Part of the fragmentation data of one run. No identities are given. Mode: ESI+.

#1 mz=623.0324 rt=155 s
623.031 100
540.006 80
477.989 32
558.017 26
475.995 17
415.974 17
393.971 16
455.989 16
541.009 11
413.978 9

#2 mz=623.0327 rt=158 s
623.032 100
540.005 78
477.989 31
558.016 23
475.994 16
393.972 15
455.986 15
413.978 14
415.972 10
541.013 9

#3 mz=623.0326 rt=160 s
623.033 100
540.005 78
477.990 32
558.017 26
475.993 17
455.988 17
393.971 16
331.955 10
413.976 10
541.008 10

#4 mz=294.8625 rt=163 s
231.066 100
202.109 41
102.092 25
216.124 23
145.049 21
123.118 18
232.069 12
143.095 12
159.066 8
81.071 5

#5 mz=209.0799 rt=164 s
120.080 100
103.055 30
121.084 16
161.110 12
70.066 10
178.048 8
109.101 6
163.078 5
107.086 5
151.117 5

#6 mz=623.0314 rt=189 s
623.032 100
540.005 86
558.016 32
477.988 30
393.970 20
475.995 17
455.989 13
541.012 11
415.972 10
413.977 10

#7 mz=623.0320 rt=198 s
623.031 100
540.007 79
477.990 31
558.018 28
393.971 18
475.993 16
455.988 13
413.978 12
331.954 10
541.007 10

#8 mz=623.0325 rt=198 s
623.032 100
540.007 81
477.990 30
558.017 25
475.993 17
393.969 17
455.989 13
541.008 10
331.954 9
415.972 9

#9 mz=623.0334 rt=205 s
623.031 100
540.006 79
477.990 27
558.016 26
455.987 15
393.972 15
475.995 15
413.978 9
415.972 9
541.012 7

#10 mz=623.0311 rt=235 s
623.032 100
540.006 73
477.989 31
558.019 23
455.989 14
475.991 13
393.970 13
413.977 10
541.009 9
415.973 9

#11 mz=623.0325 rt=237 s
623.031 100
540.005 78
558.015 28
477.987 27
475.993 18
393.972 14
455.987 14
415.976 11
331.953 11
541.010 10

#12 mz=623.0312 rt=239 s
623.033 100
540.005 75
477.989 29
558.016 27
393.970 15
475.995 14
455.988 14
413.977 12
415.972 11
541.013 10

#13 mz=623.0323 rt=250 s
623.032 100
540.007 82
477.988 33
558.017 21
475.994 18
393.971 15
455.988 13
331.953 10
415.973 9
413.977 8

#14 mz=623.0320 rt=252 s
623.034 100
540.007 80
558.016 30
477.990 27
475.996 19
393.971 17
455.990 15
415.974 12
413.979 9
331.955 8

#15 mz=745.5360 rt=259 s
430.258 100
316.286 63
412.249 44
431.264 35
317.287 30
452.245 24
137.057 18
394.241 17
170.043 15
209.078 15

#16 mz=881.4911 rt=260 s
452.241 100
316.285 45
430.258 29
453.242 25
329.212 16
416.241 12
431.264 10
317.287 10
120.064 9
209.082 8

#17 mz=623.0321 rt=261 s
623.033 100
540.005 83
477.989 31
558.017 25
475.993 19
393.972 15
455.986 14
541.010 14
413.977 12
331.952 9

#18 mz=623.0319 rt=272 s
623.031 100
540.006 85
477.990 31
558.014 20
393.970 15
455.989 15
475.993 14
415.971 10
413.977 8
331.953 8

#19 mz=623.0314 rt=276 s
623.032 100
540.007 86
477.990 32
558.018 29
393.969 18
475.991 17
455.988 14
415.975 11
413.977 9
541.007 8

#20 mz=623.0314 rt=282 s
623.032 100
540.006 76
477.991 27
558.016 21
475.991 15
393.971 15
541.007 13
455.988 10
413.975 9
415.973 9

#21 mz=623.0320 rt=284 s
623.033 100
540.006 74
477.990 31
558.015 20
475.995 16
455.987 14
393.970 13
541.008 9
415.974 7
413.977 7

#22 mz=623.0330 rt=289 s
623.032 100
540.006 80
477.987 28
558.016 26
393.969 17
475.994 16
455.989 15
413.977 12
541.008 11
331.955 10

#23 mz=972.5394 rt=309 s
320.161 100
445.245 97
346.177 62
360.193 43
638.386 36
542.297 29
502.266 25
446.247 23
841.482 19
397.245 19

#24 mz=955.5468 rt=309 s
445.245 100
300.193 90
346.177 56
542.298 53
360.192 51
624.373 37
841.480 36
446.249 29
482.297 25
397.246 22

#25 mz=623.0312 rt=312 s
623.032 100
540.006 70
477.990 26
558.016 24
393.972 18
475.993 16
455.989 15
413.978 12
415.971 11
331.956 8

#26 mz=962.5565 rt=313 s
445.245 100
300.192 84
346.177 82
360.193 44
841.483 35
542.298 34
334.177 31
638.389 28
446.248 27
397.245 25

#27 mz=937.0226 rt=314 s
263.140 100
445.247 78
346.175 53
446.247 33
624.373 28
360.191 23
264.144 19
841.480 18
542.304 15
539.321 15

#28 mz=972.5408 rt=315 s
334.177 100
445.245 96
346.177 86
638.387 48
528.283 42
446.247 25
397.246 23
335.180 21
347.181 20
516.286 20

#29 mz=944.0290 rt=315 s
263.140 100
445.246 67
346.177 44
638.387 32
446.249 20
264.142 17
360.193 16
639.391 13
841.482 12
199.108 12

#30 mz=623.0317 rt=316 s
623.032 100
540.006 79
477.988 32
558.017 29
475.995 15
455.985 14
393.971 12
541.005 10
413.974 9
351.962 8

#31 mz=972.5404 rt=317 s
334.177 100
445.245 88
346.177 56
360.193 51
542.298 45
624.372 35
516.282 30
446.248 23
841.481 23
335.180 19

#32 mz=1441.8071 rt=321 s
445.246 100
841.477 41
1082.619 39
346.175 37
1083.634 34
397.244 33
446.247 26
983.558 23
756.427 22
912.518 21

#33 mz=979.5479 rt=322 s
334.178 100
445.245 64
346.178 49
360.193 43
638.386 29
542.297 27
335.180 24
516.285 21
397.244 14
539.316 14

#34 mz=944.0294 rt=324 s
277.156 100
445.245 53
346.177 38
624.371 30
360.193 22
542.299 17
278.158 17
446.248 14
841.483 13
199.108 12

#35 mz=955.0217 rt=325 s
277.156 100
445.245 98
840.427 97
346.177 73
841.430 41
446.253 26
360.192 21
278.157 19
481.240 18
842.435 18

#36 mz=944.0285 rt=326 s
277.155 100
445.245 71
346.178 50
624.372 30
360.193 24
446.246 19
542.296 17
278.158 16
841.479 15
397.244 14

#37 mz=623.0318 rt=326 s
623.032 100
540.006 89
477.990 28
558.017 26
475.994 14
393.968 14
455.987 13
413.977 12
541.011 10
331.957 9

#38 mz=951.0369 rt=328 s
277.156 100
445.245 55
346.177 42
638.388 31
360.193 18
278.159 17
446.248 15
199.109 13
639.392 12
841.482 12

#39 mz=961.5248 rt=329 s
445.245 100
277.156 99
346.177 73
840.425 72
841.432 48
360.192 44
324.291 32
334.177 28
199.108 26
446.250 23

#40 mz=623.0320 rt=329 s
623.032 100
540.006 82
477.991 37
558.016 33
324.291 21
393.971 17
415.970 15
455.991 14
475.994 14
541.007 12

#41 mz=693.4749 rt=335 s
693.474 100
123.041 14
355.288 12
329.157 11
123.081 10
209.079 10
237.109 9
221.114 9
195.102 8
255.117 8

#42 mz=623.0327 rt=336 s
623.033 100
540.007 88
477.991 34
558.018 24
455.987 21
475.992 17
393.970 16
413.977 12
541.008 10
415.977 10

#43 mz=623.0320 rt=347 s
623.032 100
540.006 75
558.017 27
477.988 23
475.994 16
455.987 13
393.974 13
541.009 13
413.979 9
331.954 8

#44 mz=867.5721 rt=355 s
414.264 100
415.266 23
346.201 16
396.254 14
215.180 12
196.098 11
188.056 8
386.267 7
170.044 7
476.297 7

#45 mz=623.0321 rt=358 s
623.033 100
540.007 74
477.988 35
558.018 25
455.986 16
475.995 15
393.972 13
413.979 12
415.972 12
331.955 11

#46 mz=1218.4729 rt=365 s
806.222 100
807.224 61
189.163 31
504.118 29
468.182 26
880.430 25
617.057 19
692.270 18
881.440 18
808.235 16

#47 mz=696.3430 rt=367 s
581.243 100
659.288 75
637.306 65
582.247 35
525.182 25
638.311 21
393.089 16
337.024 11
660.289 9
123.041 6

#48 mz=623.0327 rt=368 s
623.031 100
540.006 65
558.019 23
477.991 22
475.993 18
393.971 12
455.987 12
620.374 9
331.956 7
413.976 7

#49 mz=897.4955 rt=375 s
897.497 100
753.415 7
590.365 6
123.042 6
181.082 5
621.365 5
591.369 4
295.153 4
211.095 4
470.160 3

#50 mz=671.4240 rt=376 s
671.424 100
360.216 50
407.241 47
408.245 10
361.219 10
209.080 5
123.042 5
181.085 4
615.362 4
341.158 3

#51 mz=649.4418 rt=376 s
345.182 100
317.187 81
389.172 29
401.245 26
299.175 25
346.185 24
317.154 21
343.167 16
318.190 15
371.161 12

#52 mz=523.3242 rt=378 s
523.325 100
521.309 38
467.263 7
465.249 4
123.042 1
466.250 1
223.092 1
123.079 1
267.120 1
221.120 1

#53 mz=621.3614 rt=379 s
621.359 100
540.006 98
558.016 34
477.990 34
475.994 21
393.972 20
455.990 19
413.975 14
415.975 12
521.307 9

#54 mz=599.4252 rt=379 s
322.129 100
276.124 91
232.134 85
230.118 54
304.118 48
294.134 38
548.320 34
378.193 28
169.050 24
323.132 20

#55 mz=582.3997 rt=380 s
230.118 100
302.103 52
276.124 48
179.034 31
232.134 29
231.122 18
322.129 14
332.186 13
274.107 13
304.118 12

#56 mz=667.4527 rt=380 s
449.266 100
375.192 36
450.269 25
523.339 23
347.198 20
421.270 14
376.194 9
273.124 9
245.127 7
524.344 6

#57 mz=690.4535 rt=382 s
353.179 100
381.172 87
307.096 78
251.110 72
279.104 64
123.043 59
329.159 56
325.182 51
255.123 44
351.163 40

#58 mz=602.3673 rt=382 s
602.368 100
123.042 38
329.158 33
353.177 31
137.057 29
123.080 27
195.101 25
209.078 25
181.085 22
279.105 22

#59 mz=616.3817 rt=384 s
616.382 100
560.319 9
562.334 5
561.325 3
246.149 3
336.144 2
290.139 2
244.136 1
613.443 1
123.043 1

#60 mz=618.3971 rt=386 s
618.397 100
616.382 30
540.007 13
562.334 7
477.990 5
558.014 5
369.170 5
295.095 4
329.159 4
560.323 3

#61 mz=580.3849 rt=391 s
580.385 100
404.244 27
302.176 20
478.318 19
362.234 13
330.171 12
348.182 11
524.322 8
405.247 8
376.250 7

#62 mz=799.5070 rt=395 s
799.507 100
407.239 17
663.407 16
488.299 15
279.158 14
664.411 6
408.244 4
184.073 4
489.303 4
123.041 3

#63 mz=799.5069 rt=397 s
799.507 100
407.240 43
488.298 36
408.244 11
663.406 10
489.301 10
279.159 4
664.411 4
184.073 4
151.074 4

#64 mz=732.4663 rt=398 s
732.467 100
730.450 8
676.403 5
677.406 2
602.331 1
674.388 1
620.340 1

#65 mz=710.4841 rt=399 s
376.140 100
330.134 97
348.145 72
284.129 72
302.140 70
386.197 47
286.144 43
394.151 35
404.208 29
358.129 28

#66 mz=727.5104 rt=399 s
376.140 100
330.135 84
676.404 78
348.145 67
386.197 56
302.139 56
284.129 47
506.275 39
394.151 35
450.213 34

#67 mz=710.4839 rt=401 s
284.130 100
358.201 80
330.133 62
386.198 61
374.124 53
376.140 39
302.139 38
460.271 37
256.132 26
260.092 26

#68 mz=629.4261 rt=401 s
277.144 100
203.070 68
305.139 42
221.082 36
379.213 33
175.076 25
249.149 25
278.148 21
249.076 20
351.218 19

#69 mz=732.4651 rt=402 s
732.465 100
730.449 21
676.406 6
184.073 6
477.321 3
123.042 3
677.404 2
237.109 2
255.121 2
329.158 2

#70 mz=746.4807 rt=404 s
746.480 100
744.465 79
690.417 5
688.404 4
602.521 2
689.405 2
691.422 2

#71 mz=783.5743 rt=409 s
184.074 100
413.269 53
123.042 45
137.056 39
391.285 38
181.085 32
195.099 32
393.297 29
123.079 28
183.066 26

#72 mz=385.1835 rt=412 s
255.122 100
123.042 64
183.064 56
123.080 29
137.057 28
197.078 24
181.085 23
121.064 23
195.098 19
385.186 17

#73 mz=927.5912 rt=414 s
927.591 100
616.384 14
407.242 13
617.382 7
663.407 5
279.156 4
219.124 4
408.244 4
347.208 4
266.150 3

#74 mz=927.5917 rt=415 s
927.592 100
407.242 19
616.382 15
617.386 7
266.149 5
219.124 5
663.412 5
151.074 3
279.156 3
408.244 3

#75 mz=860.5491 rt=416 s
860.550 100
858.534 7
804.486 3
805.493 1

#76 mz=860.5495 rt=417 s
860.550 100
858.533 8
804.485 3
805.492 1

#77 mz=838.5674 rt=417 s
402.155 100
384.145 50
448.161 47
458.218 42
356.150 35
514.280 33
420.166 32
504.224 27
403.158 27
338.139 22

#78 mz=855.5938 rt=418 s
402.156 100
448.161 59
804.488 53
514.282 51
458.217 47
384.146 47
504.223 43
420.166 38
802.470 30
403.159 28

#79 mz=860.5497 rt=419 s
860.549 100
858.534 37
804.487 3
805.494 1
802.466 1

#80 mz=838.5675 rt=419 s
402.155 100
458.218 54
384.145 54
338.139 47
448.160 45
514.283 43
356.148 35
420.168 30
440.207 28
486.284 25

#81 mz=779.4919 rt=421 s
779.491 100
777.477 47
723.427 5
721.417 3
724.434 2
184.074 2
722.419 1

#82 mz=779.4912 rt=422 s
779.492 100
777.477 52
723.428 4
184.074 3
721.413 3
724.431 2
722.417 1

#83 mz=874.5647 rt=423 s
874.564 100
872.550 67
122.097 3
818.506 3
819.505 2
816.486 2
817.491 2

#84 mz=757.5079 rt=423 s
755.470 100
257.081 25
405.228 17
331.155 11
433.222 9
359.149 7
184.074 7
479.302 6
229.086 5
507.294 5

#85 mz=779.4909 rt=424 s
779.491 100
184.073 11
777.477 9
723.431 4
724.431 2
123.040 1
649.356 1
252.159 1
322.167 1
295.119 1

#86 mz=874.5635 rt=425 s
874.564 100
872.549 79
816.486 2
818.498 2

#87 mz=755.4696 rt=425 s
755.470 100
699.408 4
257.081 3
184.074 2
331.155 2
700.410 2
405.229 2
479.304 2
433.221 2
359.147 1

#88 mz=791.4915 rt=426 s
791.492 100
735.429 5
736.432 2
661.357 1
679.365 1
737.433 1

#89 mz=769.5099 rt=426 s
333.098 100
389.160 60
379.103 58
315.086 54
445.221 51
351.108 49
287.092 29
371.149 29
435.165 22
361.093 21

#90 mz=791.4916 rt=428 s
791.492 100
735.429 5
736.433 2
661.357 1
788.525 1
679.360 1

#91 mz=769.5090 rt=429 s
269.082 100
417.228 59
343.155 50
445.222 41
519.296 37
371.150 32
333.096 31
315.087 28
491.301 27
389.162 25

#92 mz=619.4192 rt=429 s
619.418 100
540.007 14
617.405 9
477.987 7
558.019 4
329.157 4
313.162 3
617.484 3
122.097 3
123.042 3

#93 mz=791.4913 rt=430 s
791.492 100
735.429 4
736.432 2
661.357 1

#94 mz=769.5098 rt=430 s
269.082 100
343.155 65
417.228 65
445.222 33
491.300 30
371.150 30
519.295 25
315.159 23
270.085 23
241.086 22

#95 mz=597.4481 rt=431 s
595.451 100
319.225 94
306.280 61
597.451 57
123.042 43
237.111 36
209.079 33
181.084 29
320.228 26
122.095 25

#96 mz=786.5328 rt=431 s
184.074 100
269.080 33
417.228 26
343.155 22
735.430 18
185.077 16
445.222 16
519.294 16
491.304 14
371.150 11

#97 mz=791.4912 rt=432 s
791.490 100
735.431 5
736.431 2
123.043 2
661.355 1
788.539 1
387.196 1
197.079 1
195.103 1
737.432 1

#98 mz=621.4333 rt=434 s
621.435 100
619.422 22
540.005 17
477.986 6
475.994 5
565.370 5
558.015 4
123.042 4
209.078 4
393.970 3

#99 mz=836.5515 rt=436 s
836.553 100
688.407 44
689.410 20
734.481 10
586.338 9
762.474 7
558.344 6
632.347 6
660.412 6
484.270 5

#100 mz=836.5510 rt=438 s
836.551 100
688.403 25
734.483 11
689.411 9
586.338 9
660.409 6
762.478 5
558.342 5
512.265 5
484.268 4

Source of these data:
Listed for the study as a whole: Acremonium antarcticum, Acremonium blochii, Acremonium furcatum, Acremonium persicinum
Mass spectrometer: impact HD
Preparation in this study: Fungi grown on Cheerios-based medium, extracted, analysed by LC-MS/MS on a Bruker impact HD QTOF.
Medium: Cheerios-based medium
Method: LC-MS/MS, Bruker impact HD
Dataset: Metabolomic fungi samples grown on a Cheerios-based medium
